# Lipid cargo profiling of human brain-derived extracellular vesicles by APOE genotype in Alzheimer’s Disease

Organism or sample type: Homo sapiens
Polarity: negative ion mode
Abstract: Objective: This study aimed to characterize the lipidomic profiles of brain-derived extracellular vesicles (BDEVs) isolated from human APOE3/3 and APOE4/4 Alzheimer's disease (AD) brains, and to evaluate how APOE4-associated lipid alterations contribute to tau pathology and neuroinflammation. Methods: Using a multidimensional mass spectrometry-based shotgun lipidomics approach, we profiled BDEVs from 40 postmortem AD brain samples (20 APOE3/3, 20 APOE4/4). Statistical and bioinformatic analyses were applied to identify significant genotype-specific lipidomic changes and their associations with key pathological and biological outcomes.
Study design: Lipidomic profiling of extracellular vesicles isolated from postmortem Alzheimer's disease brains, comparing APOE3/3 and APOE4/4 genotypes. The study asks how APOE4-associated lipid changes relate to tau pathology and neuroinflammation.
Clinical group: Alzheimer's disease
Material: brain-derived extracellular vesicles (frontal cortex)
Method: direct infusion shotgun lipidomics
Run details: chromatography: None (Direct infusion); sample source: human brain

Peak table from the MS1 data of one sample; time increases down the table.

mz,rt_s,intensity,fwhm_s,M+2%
653.493,121,7.8e4,7,-
856.537,121,7.7e4,3,-
741.943,121,7.5e4,3,-
856.931,121,7.5e4,7,-
603.477,121,7.5e4,7,-
636.352,121,7.4e4,5,-
918.664,121,7.4e4,3,-
719.488,121,7.4e4,3,-
674.485,121,7.2e4,4,-
698.604,121,7.2e4,4,-
641.353,121,7.1e4,3,-
832.516,121,6.9e4,3,-
810.565,121,6.7e4,6,-
862.609,121,6.6e4,7,-
922.659,121,6.6e4,2,-
984.827,121,6.6e4,12,-
818.582,121,6.6e4,3,-
793.505,121,6.6e4,3,-
793.558,121,6.5e4,6,-
700.941,121,6.5e4,6,-
823.566,121,6.2e4,3,-
658.572,121,6.2e4,6,-
578.275,121,6.1e4,8,-
694.957,122,5.2e4,7,-
551.956,124,3.5e4,2,-
902.936,125,4.6e4,9,-
678.909,125,4.5e4,4,-
886.943,125,3.5e4,4,-
824.936,126,6.0e4,4,-
638.953,126,4.3e4,8,-
930.636,126,4.3e4,8,-
575.958,126,4.2e4,5,-
709.441,126,4.1e4,5,-
919.839,126,4.0e4,12,-
788.944,126,7.3e4,15,-
959.927,126,6.1e4,6,-
570.949,126,5.4e4,8,-
954.843,126,4.9e4,8,-
627.453,126,4.7e4,4,-
763.570,126,4.2e4,4,-
591.952,126,4.1e4,8,-
630.207,126,4.1e4,16,-
703.506,127,4.5e4,6,-
750.937,127,3.5e4,4,-
725.477,128,6.7e4,10,-
826.490,128,5.9e4,3,-
661.547,128,4.2e4,6,-
794.568,129,1.5e5,3,-
804.939,129,9.6e4,17,-
870.929,129,9.5e4,15,-
914.639,129,6.8e4,4,-
904.930,129,6.7e4,9,-
651.476,129,6.3e4,6,-
860.539,129,5.8e4,3,-
823.565,129,5.1e4,5,-
842.628,129,4.7e4,4,-
755.945,129,4.6e4,5,-
686.270,129,4.3e4,5,-
748.501,129,1.5e5,4,-
737.495,129,1.5e5,4,-
565.333,129,1.2e5,4,-
806.533,129,1.2e5,4,-
882.514,129,1.1e5,7,-
699.479,129,9.6e4,4,-
865.504,129,8.9e4,9,-
900.625,129,8.7e4,4,-
608.366,129,8.6e4,18,-
700.501,129,8.5e4,7,-
832.514,129,7.7e4,3,-
835.569,129,7.2e4,3,-
736.487,129,6.8e4,12,-
641.353,129,5.8e4,3,-
961.889,129,5.3e4,3,-
590.952,131,1.7e5,4,-
697.610,131,1.3e5,7,-
853.580,131,1.3e5,2,-
723.982,131,1.2e5,5,-
850.637,131,1.2e5,10,-
959.424,131,1.2e5,4,-
827.493,131,1.2e5,10,-
817.936,131,1.1e5,8,-
778.903,131,1.1e5,3,-
601.953,131,1.0e5,9,-
757.503,131,1.0e5,9,-
856.931,131,9.6e4,11,-
865.576,131,9.1e4,4,-
756.938,131,8.8e4,3,-
751.529,131,8.4e4,10,-
596.357,131,8.2e4,3,-
700.941,131,8.2e4,3,-
856.537,131,7.9e4,10,-
810.440,131,7.8e4,7,-
993.426,131,7.8e4,9,-
924.929,131,7.3e4,8,-
795.572,131,7.0e4,12,-
631.489,131,6.9e4,3,-
808.510,131,6.8e4,5,-
697.412,131,6.8e4,5,-
820.515,133,1.2e5,6,-
846.623,133,6.9e4,5,-
